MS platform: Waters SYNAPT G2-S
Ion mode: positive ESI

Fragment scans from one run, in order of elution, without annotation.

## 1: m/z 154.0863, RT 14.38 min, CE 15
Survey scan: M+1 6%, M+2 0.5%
> 72.660 100
> 63.778 85
> 122.703 67
> 85.222 58
> 110.182 45
> 139.030 45
> 150.322 43
> 104.824 38
> 78.035 37
> 100.191 37
> 98.579 32
> 134.154 32
> 120.253 30
> 73.371 28
> 118.670 23

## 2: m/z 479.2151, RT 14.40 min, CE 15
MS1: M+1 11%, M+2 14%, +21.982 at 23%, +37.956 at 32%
> 189.091 100
> 279.132 70
> 50.895 57
> 234.113 57
> 161.094 50
> 216.102 43
> 462.990 42
> 464.714 42
> 388.339 39
> 312.092 36
> 198.093 36
> 251.137 36
> 272.089 35
> 206.080 34
> 175.081 33
> 369.144 33
> 307.130 33
> 268.131 33
> 395.252 31
> 405.657 28
> 127.052 28
> 226.030 28
> 252.140 28
> 381.145 28
> 411.345 28
> 431.011 28
> 162.090 27
> 217.086 27

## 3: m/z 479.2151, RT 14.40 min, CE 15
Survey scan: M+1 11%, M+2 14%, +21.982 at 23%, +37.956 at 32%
> 189.091 100
> 217.088 70
> 234.114 47
> 161.097 44
> 402.848 39
> 279.135 38
> 216.104 36
> 175.078 33
> 367.010 33
> 307.129 31
> 191.105 30
> 457.380 29
> 171.079 28
> 288.890 26
> 383.906 26
> 252.119 23
> 162.099 22
> 262.110 22
> 207.045 20
> 226.778 20
> 251.141 19
> 388.086 19
> 172.074 19
> 236.117 18
> 203.039 17
> 343.912 17
> 209.787 17
> 244.097 17

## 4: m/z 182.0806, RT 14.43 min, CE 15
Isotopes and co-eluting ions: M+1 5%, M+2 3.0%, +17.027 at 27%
> 98.062 100
> 106.063 75
> 94.000 69
> 150.032 69
> 100.077 44
> 154.086 44
> 127.052 40
> 168.048 31
> 54.985 29

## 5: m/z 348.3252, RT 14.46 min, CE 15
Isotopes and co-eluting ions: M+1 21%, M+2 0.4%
> 348.324 100
> 69.881 49
> 256.262 33
> 260.127 32
> 240.947 24
> 208.103 21
> 159.122 20
> 174.041 19
> 226.931 17
> 212.213 16
> 205.031 16
> 312.948 16
> 215.105 15
> 226.935 14
> 329.098 14
> 152.868 13
> 211.204 13
> 162.055 12
> 229.171 12
> 79.020 12
> 236.293 12
> 97.011 12
> 270.081 11
> 278.905 11
> 283.293 11
> 226.200 10
> 260.089 10
> 81.069 10

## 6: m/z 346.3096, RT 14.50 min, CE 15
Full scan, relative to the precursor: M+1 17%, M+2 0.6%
> 256.263 100
> 346.308 55
> 80.910 52
> 91.055 45
> 117.072 31
> 304.081 31
> 83.037 28
> 226.220 27
> 105.069 24
> 135.093 23
> 244.926 20
> 211.109 19
> 115.054 19
> 328.118 18
> 248.918 17
> 250.151 17
> 298.934 16
> 163.071 15
> 211.207 15
> 111.141 15
> 161.046 14
> 164.081 14
> 343.783 14
> 201.255 14
> 211.201 14
> 290.149 13
> 136.114 13
> 150.022 13

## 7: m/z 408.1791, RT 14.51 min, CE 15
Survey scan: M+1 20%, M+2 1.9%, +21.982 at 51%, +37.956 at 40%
> 208.098 100
> 180.101 78
> 253.116 52
> 163.075 41
> 135.083 35
> 225.123 28
> 180.107 25
> 135.078 22
> 268.063 22
> 162.093 21
> 236.094 20
> 399.224 20
> 219.977 20
> 191.072 19
> 329.939 18
> 118.947 17
> 146.188 16
> 125.114 14
> 152.107 14
> 227.109 14
> 131.036 13
> 306.749 12
> 287.077 12
> 236.088 12
> 192.089 11
> 286.072 11
> 119.085 11
> 209.098 11

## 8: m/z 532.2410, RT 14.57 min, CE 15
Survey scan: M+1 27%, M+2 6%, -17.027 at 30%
> 91.069 100
> 360.157 99
> 308.173 92
> 243.118 90
> 312.819 86
> 269.134 84
> 270.110 82
> 378.162 80
> 324.185 79
> 153.055 76
> 270.323 76
> 406.872 76
> 313.949 72
> 258.892 68
> 354.400 66
> 314.150 64
> 494.884 62
> 333.167 59
> 392.136 59
> 436.655 59
> 459.660 59
> 487.168 59
> 296.039 57
> 395.212 57
> 429.178 57
> 452.309 57
> 498.219 57
> 232.137 56

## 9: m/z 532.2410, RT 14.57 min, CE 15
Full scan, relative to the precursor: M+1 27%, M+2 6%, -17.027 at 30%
> 253.117 100
> 360.156 78
> 411.847 77
> 437.839 76
> 448.368 72
> 262.714 65
> 456.196 64
> 289.127 63
> 350.168 58
> 429.852 55
> 273.121 53
> 481.667 48
> 185.045 47
> 194.008 46
> 371.146 45
> 447.041 45
> 452.686 45
> 325.108 40
> 185.093 39
> 519.089 38
> 111.961 38
> 287.138 38
> 499.191 37
> 416.671 36
> 514.569 36
> 359.375 35
> 487.154 33
> 269.128 32

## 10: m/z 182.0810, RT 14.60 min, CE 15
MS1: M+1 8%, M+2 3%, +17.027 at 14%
> 154.086 100
> 106.067 55
> 120.086 47
> 98.975 41
> 98.061 18

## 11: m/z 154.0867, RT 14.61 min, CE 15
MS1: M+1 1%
> 95.026 100
> 120.037 78
> 91.910 69
> 142.913 45
> 73.897 44
> 74.903 37
> 76.018 30
> 138.845 29
> 98.060 28
> 90.043 26
> 143.968 25

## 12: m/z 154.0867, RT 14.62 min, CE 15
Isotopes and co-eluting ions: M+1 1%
> 83.061 100
> 151.055 36
> 154.084 36

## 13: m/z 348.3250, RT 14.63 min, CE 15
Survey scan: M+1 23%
> 348.323 100
> 256.265 37
> 96.091 34
> 105.019 25
> 187.108 25
> 198.919 25
> 235.106 21
> 205.129 20
> 147.050 19
> 139.000 18
> 226.929 17
> 182.924 15
> 91.055 15
> 209.086 15
> 252.158 15
> 278.088 15
> 224.079 14
> 135.083 14
> 197.103 13
> 243.800 13
> 167.068 13
> 175.074 13
> 184.100 12
> 314.220 11
> 97.103 11
> 196.938 11
> 264.126 11
> 333.144 11

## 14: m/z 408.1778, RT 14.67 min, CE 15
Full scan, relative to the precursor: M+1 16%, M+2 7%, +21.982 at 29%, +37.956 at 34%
> 180.102 100
> 135.080 54
> 208.095 49
> 225.123 38
> 253.118 31
> 66.992 29
> 236.092 26
> 162.092 22
> 376.154 21
> 163.074 21
> 191.068 21
> 233.838 20
> 165.840 17
> 56.914 16
> 236.098 15
> 332.135 14
> 320.664 13
> 60.055 13
> 243.101 12
> 190.086 12
> 341.651 12
> 163.080 12
> 286.075 12
> 346.010 11
> 95.050 10
> 342.109 10
> 137.925 10
> 358.120 10

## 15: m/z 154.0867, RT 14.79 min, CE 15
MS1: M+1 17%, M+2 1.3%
> 141.833 100
> 138.075 95
> 94.059 89
> 87.090 77
> 133.132 75
> 126.936 71
> 74.958 59
> 64.067 52
> 116.894 50
> 134.894 45
> 63.931 42
> 56.891 34
> 128.838 34
> 89.871 32
> 140.183 27

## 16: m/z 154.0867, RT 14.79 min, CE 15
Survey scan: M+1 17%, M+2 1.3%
> 154.083 100
> 98.060 94
> 142.067 79
> 122.959 64

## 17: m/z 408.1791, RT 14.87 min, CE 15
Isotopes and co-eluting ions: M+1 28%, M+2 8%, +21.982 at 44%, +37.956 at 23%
> 180.103 100
> 208.097 52
> 163.077 21
> 128.073 17
> 135.079 14
> 149.061 10
> 236.093 9
> 177.079 8
> 226.124 8
> 226.052 7
> 163.091 6
> 253.115 6
> 74.097 6
> 240.074 5
> 401.181 5
> 218.083 5
> 331.108 5
> 327.044 5
> 226.102 4
> 291.964 4
> 137.102 4
> 138.099 4
> 197.128 4
> 287.054 4
> 377.141 4
> 191.069 4
> 248.094 4
> 282.116 4

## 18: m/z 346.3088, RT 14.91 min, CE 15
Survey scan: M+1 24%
> 91.055 100
> 181.077 85
> 135.081 65
> 254.249 65
> 346.304 39
> 155.195 34
> 302.207 26
> 119.073 25
> 163.077 23
> 305.862 23
> 297.959 22
> 134.099 21
> 346.312 21
> 59.039 21
> 194.078 21
> 52.979 20
> 242.042 20
> 235.118 20
> 119.048 19
> 169.030 19
> 256.261 19
> 121.099 18
> 140.853 18
> 160.043 16
> 328.132 16
> 136.060 16
> 148.087 16
> 318.655 16

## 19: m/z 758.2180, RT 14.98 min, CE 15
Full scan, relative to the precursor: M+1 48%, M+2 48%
> 281.052 100
> 341.018 39
> 282.052 35
> 758.217 32
> 326.965 32
> 429.087 26
> 503.104 22
> 207.032 22
> 342.017 21
> 505.104 20
> 341.023 20
> 355.073 18
> 415.037 16
> 283.047 15
> 658.695 14
> 267.000 14
> 541.933 13
> 221.085 12
> 147.064 12
> 662.907 12
> 620.851 11
> 669.241 11
> 149.044 10
> 657.583 10
> 410.783 10
> 486.519 10
> 651.564 10
> 356.067 9

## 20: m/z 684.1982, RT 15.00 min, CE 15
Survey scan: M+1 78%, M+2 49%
> 221.084 100
> 341.013 99
> 429.085 90
> 342.018 78
> 341.020 68
> 281.050 62
> 684.193 60
> 355.069 51
> 598.237 47
> 267.002 46
> 73.047 46
> 430.093 45
> 669.285 44
> 667.269 43
> 440.183 41
> 223.084 40
> 324.988 40
> 356.072 37
> 207.030 36
> 357.064 33
> 430.183 33
> 648.608 33
> 592.570 32
> 343.013 31
> 147.064 30
> 282.055 30
> 636.923 29
> 483.125 28

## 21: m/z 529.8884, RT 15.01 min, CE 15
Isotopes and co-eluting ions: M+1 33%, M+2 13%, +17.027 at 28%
> 496.169 100
> 288.120 89
> 130.025 75
> 462.167 75
> 103.958 68
> 158.865 65
> 103.073 59
> 507.930 59
> 147.080 58
> 225.087 58
> 59.027 57
> 392.224 57
> 198.019 53
> 347.752 52
> 378.162 52
> 476.094 52
> 129.075 51
> 333.144 49
> 342.143 49
> 303.078 47
> 59.944 45
> 312.673 45
> 454.775 44
> 145.103 42
> 429.947 42
> 331.310 41
> 372.142 41
> 408.196 41

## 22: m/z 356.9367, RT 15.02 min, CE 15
> 268.295 100
> 268.302 91
> 91.054 42
> 177.116 25
> 341.117 25
> 346.327 18
> 145.061 13
> 220.095 13
> 269.300 13
> 58.065 12
> 148.905 12
> 201.157 12
> 353.380 12
> 245.085 11
> 181.889 11
> 67.053 10
> 225.057 10
> 272.929 10
> 355.046 10
> 107.051 10
> 148.092 10
> 166.134 9
> 299.220 9
> 58.962 9
> 222.077 9
> 252.903 9
> 268.975 9
> 180.941 8

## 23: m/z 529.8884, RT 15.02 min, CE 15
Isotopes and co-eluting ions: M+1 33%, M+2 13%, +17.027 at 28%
> 352.664 100
> 431.173 87
> 345.126 82
> 514.222 82
> 247.111 79
> 432.846 79
> 451.107 78
> 142.064 76
> 497.059 75
> 378.093 72
> 420.123 71
> 464.196 68
> 305.150 63
> 276.145 62
> 495.180 60
> 180.100 59
> 418.138 59
> 465.136 59
> 388.261 56
> 382.973 54
> 427.853 54
> 180.095 54
> 243.295 53
> 453.687 51
> 495.021 51
> 127.889 50
> 494.139 50
> 100.111 47

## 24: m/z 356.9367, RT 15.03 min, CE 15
> 268.300 100
> 91.056 10
> 196.881 9
> 342.112 8
> 271.170 7
> 163.109 6
> 268.861 5
> 326.044 5
> 223.104 5
> 339.073 5
> 191.244 5
> 269.302 5
> 63.061 4
> 92.060 4
> 256.178 4
> 274.133 4
> 108.996 4
> 177.020 4
> 227.047 4
> 243.097 4

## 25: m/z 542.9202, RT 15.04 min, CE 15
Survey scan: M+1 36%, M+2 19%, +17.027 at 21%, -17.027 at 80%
> 403.357 100
> 467.406 92
> 525.891 74
> 194.117 72
> 465.130 72
> 490.334 72
> 152.872 69
> 240.274 66
> 407.099 66
> 463.020 56
> 313.919 56
> 254.903 55
> 300.902 55
> 208.099 54
> 335.869 54
> 516.251 53
> 437.187 52
> 412.330 51
> 431.167 51
> 428.155 48
> 329.880 47
> 440.010 47
> 462.857 46
> 128.070 45
> 423.860 44
> 509.108 41
> 464.959 40
> 529.897 40

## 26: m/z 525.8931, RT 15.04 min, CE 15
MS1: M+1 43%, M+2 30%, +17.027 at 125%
> 208.081 100
> 317.113 97
> 403.186 96
> 418.879 81
> 91.055 78
> 462.655 75
> 426.176 64
> 468.673 58
> 240.786 57
> 482.193 56
> 180.099 55
> 237.090 53
> 252.178 53
> 399.146 53
> 381.158 48
> 252.042 47
> 335.085 47
> 278.135 45
> 431.127 45
> 460.143 45
> 377.142 43
> 470.308 42
> 494.884 40
> 105.068 39
> 120.054 39
> 300.126 39
> 322.842 39
> 143.085 39

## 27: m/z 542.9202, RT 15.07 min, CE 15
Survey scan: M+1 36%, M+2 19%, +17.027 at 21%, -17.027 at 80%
> 396.805 100
> 426.673 48
> 316.125 47
> 287.093 46
> 305.146 40
> 403.326 40
> 402.116 39
> 314.139 37
> 279.200 35
> 510.127 35
> 202.050 34
> 328.164 34
> 182.080 31
> 279.131 30
> 289.122 30
> 304.857 30
> 526.168 29
> 468.935 28
> 283.258 27
> 366.405 26
> 380.183 26
> 105.068 24
> 450.501 24
> 458.793 23
> 57.071 22
> 430.166 22
> 280.097 21
> 432.113 20

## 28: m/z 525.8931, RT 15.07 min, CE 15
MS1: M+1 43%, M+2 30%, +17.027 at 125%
> 240.098 100
> 220.103 97
> 272.103 90
> 273.121 80
> 403.188 76
> 367.175 70
> 181.064 67
> 413.165 67
> 468.157 66
> 186.096 61
> 139.126 60
> 235.122 60
> 355.162 56
> 275.756 54
> 280.114 51
> 411.864 47
> 428.181 46
> 508.331 46
> 249.087 44
> 311.240 44
> 350.182 44
> 178.086 43
> 438.660 41
> 387.757 40
> 403.668 40
> 495.187 40
> 158.098 39
> 416.167 39

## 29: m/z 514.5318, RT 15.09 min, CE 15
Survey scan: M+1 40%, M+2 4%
> 514.532 100
> 240.270 49
> 422.471 39
> 423.470 21
> 91.055 20
> 441.177 11
> 500.228 10
> 378.164 10
> 488.872 9
> 250.908 8
> 417.682 7
> 424.479 6
> 132.089 6
> 245.121 6
> 312.116 6
> 254.094 6
> 316.117 5
> 329.128 5
> 471.701 5
> 443.897 5
> 110.971 5
> 239.905 4
> 388.248 4
> 422.895 4
> 288.121 4
> 319.133 4
> 346.134 4
> 434.901 3

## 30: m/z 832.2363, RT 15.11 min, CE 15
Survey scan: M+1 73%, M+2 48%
> 355.070 100
> 281.049 71
> 356.070 46
> 266.997 42
> 221.084 39
> 147.066 35
> 832.228 22
> 343.011 21
> 669.342 19
> 341.020 18
> 326.961 17
> 417.046 16
> 282.053 16
> 341.013 12
> 704.815 12
> 805.364 11
> 832.248 11
> 283.048 10
> 342.017 10
> 682.268 10
> 415.035 10
> 104.948 10
> 222.084 10
> 416.037 10
> 746.272 9
> 415.048 9
> 669.215 9
> 73.047 9

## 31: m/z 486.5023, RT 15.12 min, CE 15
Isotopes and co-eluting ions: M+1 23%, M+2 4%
> 486.502 100
> 394.437 60
> 198.225 22
> 240.269 21
> 223.940 21
> 474.702 18
> 395.439 14
> 229.093 13
> 293.165 11
> 395.446 11
> 159.116 10
> 171.079 10
> 232.096 9
> 260.133 9
> 216.114 9
> 204.034 8
> 415.401 8
> 464.208 8
> 121.065 8
> 175.078 8
> 316.117 8
> 242.111 8
> 362.855 7
> 243.103 7
> 471.123 7
> 186.091 7
> 261.136 7
> 277.152 7

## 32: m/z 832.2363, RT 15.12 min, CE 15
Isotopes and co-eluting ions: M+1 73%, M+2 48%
> 355.068 100
> 281.051 72
> 221.085 43
> 341.017 41
> 266.998 38
> 282.054 34
> 356.067 31
> 832.247 22
> 207.031 20
> 814.891 15
> 147.066 13
> 429.091 13
> 222.087 13
> 400.980 11
> 448.048 11
> 415.037 9
> 832.226 9
> 594.683 9
> 357.065 9
> 73.046 9
> 326.963 8
> 692.261 8
> 265.018 8
> 727.286 8
> 353.654 7
> 718.599 7
> 782.356 7
> 342.015 7

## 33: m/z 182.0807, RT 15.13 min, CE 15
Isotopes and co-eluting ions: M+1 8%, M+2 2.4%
> 71.964 100
> 53.965 40
> 62.930 38
> 98.058 34
> 103.053 32
> 140.973 32
> 154.119 29
> 87.106 28
> 173.916 25
> 99.100 25
> 62.922 22
> 114.052 21
> 167.075 17
> 110.084 16
> 150.138 16
> 63.899 15
> 74.903 14
> 159.086 14
> 55.076 13
> 134.069 13
> 142.060 13
> 134.911 12

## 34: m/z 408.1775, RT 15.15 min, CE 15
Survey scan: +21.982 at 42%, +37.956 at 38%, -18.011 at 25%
> 180.102 100
> 208.097 74
> 135.081 53
> 163.075 50
> 253.120 47
> 119.085 44
> 181.103 33
> 152.107 25
> 375.440 24
> 92.058 20
> 282.929 20
> 318.172 17
> 393.201 16
> 166.084 16
> 236.094 14
> 292.025 14
> 277.232 13
> 310.107 13
> 225.126 13
> 372.296 13
> 350.037 12
> 124.075 12
> 173.107 12
> 93.068 12
> 279.693 11
> 291.173 11
> 148.080 11
> 179.155 11

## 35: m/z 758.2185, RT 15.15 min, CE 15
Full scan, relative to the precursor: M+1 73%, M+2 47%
> 281.049 100
> 341.017 40
> 355.069 29
> 758.212 27
> 207.033 27
> 147.066 22
> 221.082 21
> 283.049 18
> 266.999 18
> 429.085 17
> 503.104 17
> 282.049 16
> 342.014 15
> 221.087 14
> 356.066 13
> 282.055 11
> 73.048 11
> 415.032 9
> 474.010 9
> 222.087 9
> 430.084 9
> 417.034 8
> 326.966 7
> 343.016 7
> 504.105 6
> 728.996 6
> 327.965 5
> 431.090 5

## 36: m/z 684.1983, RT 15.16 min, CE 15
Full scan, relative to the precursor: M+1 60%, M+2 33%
> 341.017 100
> 281.050 52
> 429.088 52
> 207.031 44
> 221.082 39
> 342.018 38
> 147.067 32
> 684.199 30
> 355.070 25
> 430.087 24
> 356.068 22
> 73.048 20
> 266.995 19
> 295.947 14
> 400.980 13
> 343.016 12
> 355.063 12
> 324.985 9
> 282.904 9
> 301.229 8
> 267.999 8
> 431.089 8
> 282.053 8
> 656.757 8
> 645.331 7
> 267.005 7
> 431.081 7
> 581.550 7

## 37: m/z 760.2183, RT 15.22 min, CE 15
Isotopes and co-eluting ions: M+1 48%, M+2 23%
> 282.050 100
> 283.048 99
> 281.048 87
> 147.066 74
> 760.218 72
> 281.055 65
> 341.018 43
> 343.015 42
> 355.068 41
> 415.036 38
> 342.018 38
> 207.033 37
> 284.048 36
> 326.963 36
> 222.085 35
> 266.998 34
> 221.082 30
> 357.065 30
> 505.108 25
> 356.067 24
> 327.968 24
> 416.041 23
> 221.087 23
> 431.083 22
> 429.083 21
> 504.105 19
> 265.015 18
> 416.029 18

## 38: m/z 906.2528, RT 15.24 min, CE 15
> 355.068 100
> 341.017 97
> 281.050 93
> 906.255 56
> 429.087 52
> 430.091 40
> 221.082 30
> 85.881 29
> 266.998 29
> 221.087 27
> 147.067 20
> 282.055 20
> 356.074 16
> 344.017 13
> 342.018 13
> 207.035 12
> 430.082 12
> 845.228 12
> 900.392 12
> 208.034 11
> 223.065 11
> 105.070 10
> 76.031 9
> 326.960 9
> 784.045 9
> 342.025 9
> 801.488 9
> 882.946 8

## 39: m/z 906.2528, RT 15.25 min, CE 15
> 355.068 100
> 341.017 96
> 429.090 88
> 281.047 60
> 207.032 50
> 906.254 37
> 266.994 36
> 356.069 28
> 221.087 25
> 222.087 23
> 281.055 18
> 415.039 15
> 221.081 15
> 343.014 14
> 430.084 13
> 430.092 13
> 431.087 13
> 342.019 11
> 225.041 11
> 503.103 10
> 283.044 9
> 324.981 9
> 267.996 9
> 400.984 9
> 437.526 9
> 357.071 9
> 267.004 8
> 75.045 8

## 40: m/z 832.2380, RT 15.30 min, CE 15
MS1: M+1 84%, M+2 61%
> 355.069 100
> 281.050 53
> 221.084 35
> 356.070 31
> 266.999 27
> 341.016 26
> 832.236 22
> 357.067 21
> 147.067 15
> 207.032 14
> 415.035 12
> 267.999 10
> 73.047 10
> 222.084 10
> 429.087 10
> 282.053 9
> 283.048 9
> 326.968 9
> 342.016 8
> 343.013 8
> 400.986 7
> 282.046 6
> 430.087 5
> 149.045 4
> 327.965 4

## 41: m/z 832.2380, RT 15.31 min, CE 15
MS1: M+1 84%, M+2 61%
> 355.069 100
> 281.050 63
> 341.018 43
> 221.085 41
> 266.999 37
> 356.069 35
> 832.238 33
> 207.032 19
> 282.050 15
> 429.086 15
> 357.068 14
> 415.038 14
> 326.967 11
> 73.047 11
> 147.065 10
> 222.087 9
> 342.014 9
> 268.000 9
> 283.050 6
> 503.106 6
> 400.979 5
> 357.059 5
> 430.087 5

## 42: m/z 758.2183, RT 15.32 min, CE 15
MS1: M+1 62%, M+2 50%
> 281.051 100
> 341.018 43
> 147.066 27
> 282.049 25
> 758.217 25
> 221.084 23
> 429.086 19
> 415.034 19
> 326.964 14
> 355.070 14
> 266.999 14
> 503.108 14
> 207.030 13
> 342.017 11
> 283.047 11
> 343.013 11
> 223.081 9
> 324.985 7
> 416.033 7
> 225.044 5
> 430.085 5
> 356.070 5
> 208.032 5
> 148.066 5
> 222.085 4
> 431.084 4

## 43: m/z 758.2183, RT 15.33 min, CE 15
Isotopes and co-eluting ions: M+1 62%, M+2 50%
> 281.050 100
> 341.016 39
> 282.050 31
> 147.065 23
> 355.070 22
> 758.220 21
> 221.083 21
> 207.034 18
> 429.088 17
> 283.048 17
> 503.106 17
> 342.015 15
> 356.068 10
> 326.961 9
> 266.998 8
> 73.047 8
> 149.046 8
> 343.014 7
> 222.087 7
> 415.033 6
> 505.105 5
> 416.031 5
> 357.069 5
> 324.989 5
> 328.967 5
> 295.104 4

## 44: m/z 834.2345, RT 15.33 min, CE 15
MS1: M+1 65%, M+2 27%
> 355.069 100
> 834.237 66
> 281.051 61
> 221.084 60
> 356.071 53
> 282.051 45
> 266.999 41
> 357.071 35
> 222.085 32
> 357.064 31
> 147.066 22
> 283.049 20
> 343.013 18
> 341.016 16
> 401.985 16
> 207.032 15
> 268.993 14
> 223.079 14
> 73.047 12
> 503.105 12
> 267.998 12
> 326.964 11
> 342.018 10
> 415.038 10
> 813.158 9
> 429.091 8
> 358.062 8
> 579.123 8

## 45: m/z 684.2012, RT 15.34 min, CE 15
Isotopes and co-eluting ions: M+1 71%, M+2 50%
> 341.016 100
> 429.088 72
> 207.033 40
> 266.997 37
> 342.018 36
> 221.087 30
> 684.208 29
> 147.064 27
> 341.009 26
> 282.055 25
> 355.068 22
> 268.997 18
> 684.192 15
> 281.050 15
> 431.078 14
> 221.081 13
> 430.090 13
> 223.084 12
> 342.011 10
> 356.073 9
> 283.040 9
> 401.977 9
> 148.069 8
> 208.032 7
> 268.000 7
> 73.044 7
> 495.136 7
> 343.013 7

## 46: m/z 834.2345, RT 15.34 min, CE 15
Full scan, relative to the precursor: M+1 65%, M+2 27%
> 355.070 100
> 281.051 65
> 356.069 63
> 834.241 48
> 357.065 42
> 221.084 38
> 341.015 29
> 266.996 27
> 283.045 25
> 342.020 24
> 207.034 21
> 268.997 18
> 149.064 15
> 282.052 15
> 223.082 14
> 222.084 14
> 267.997 14
> 147.065 13
> 505.106 13
> 282.060 13
> 283.053 11
> 343.009 11
> 429.087 11
> 357.056 11
> 326.967 10
> 358.068 10
> 267.004 9
> 417.032 9

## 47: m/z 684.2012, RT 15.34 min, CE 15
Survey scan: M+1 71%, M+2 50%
> 341.017 100
> 429.087 100
> 355.067 85
> 221.083 83
> 684.202 64
> 342.016 60
> 266.996 54
> 430.088 51
> 207.033 47
> 431.083 41
> 343.016 40
> 281.053 33
> 147.066 26
> 356.071 21
> 598.719 17
> 73.048 17
> 672.678 16
> 209.029 15
> 149.044 14
> 148.067 14
> 317.113 12
> 326.966 12
> 292.086 11
> 401.988 11
> 319.804 10
> 208.029 10
> 324.984 10
> 222.086 9

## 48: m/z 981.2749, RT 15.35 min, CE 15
> 281.051 100
> 221.085 80
> 355.069 59
> 341.021 55
> 429.087 47
> 356.072 41
> 981.282 38
> 147.065 36
> 283.053 33
> 207.032 32
> 341.013 30
> 282.051 25
> 503.103 23
> 267.997 21
> 981.260 21
> 504.106 19
> 326.963 17
> 431.088 14
> 266.998 14
> 343.015 14
> 208.033 14
> 324.985 12
> 964.243 11
> 342.011 11
> 430.096 11
> 256.280 10
> 552.903 10
> 430.083 9

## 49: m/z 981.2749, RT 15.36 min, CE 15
> 281.051 100
> 355.070 61
> 981.275 60
> 341.018 40
> 221.083 39
> 429.088 37
> 267.000 35
> 282.049 32
> 356.069 31
> 357.062 28
> 207.031 27
> 505.108 24
> 342.015 21
> 503.109 19
> 283.046 18
> 223.083 15
> 222.087 14
> 147.064 13
> 295.101 11
> 326.966 11
> 147.068 10
> 477.394 10
> 780.767 10
> 504.106 10
> 966.250 7
> 913.047 7
> 215.885 7
> 757.961 7

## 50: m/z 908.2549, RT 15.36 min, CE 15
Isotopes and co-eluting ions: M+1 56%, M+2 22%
> 356.070 100
> 355.067 98
> 341.018 92
> 221.085 85
> 429.089 80
> 908.256 75
> 342.015 65
> 281.050 55
> 343.015 50
> 430.089 45
> 282.052 37
> 431.088 33
> 207.031 33
> 357.066 32
> 73.047 31
> 266.999 28
> 147.066 28
> 400.983 27
> 429.079 25
> 358.067 21
> 283.051 18
> 222.089 17
> 222.081 17
> 834.239 16
> 269.001 14
> 287.693 13
> 711.287 13
> 504.107 13

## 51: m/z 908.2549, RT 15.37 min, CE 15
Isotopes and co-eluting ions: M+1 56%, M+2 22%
> 281.052 100
> 430.086 81
> 341.018 77
> 908.257 74
> 342.017 66
> 356.067 59
> 221.084 58
> 429.090 46
> 355.070 42
> 357.071 34
> 357.063 31
> 222.086 29
> 282.049 25
> 355.063 24
> 207.032 24
> 283.043 22
> 431.088 21
> 343.013 16
> 429.081 15
> 267.998 14
> 342.026 13
> 432.090 13
> 295.103 13
> 281.156 12
> 221.078 11
> 147.067 11
> 73.047 11
> 505.106 11
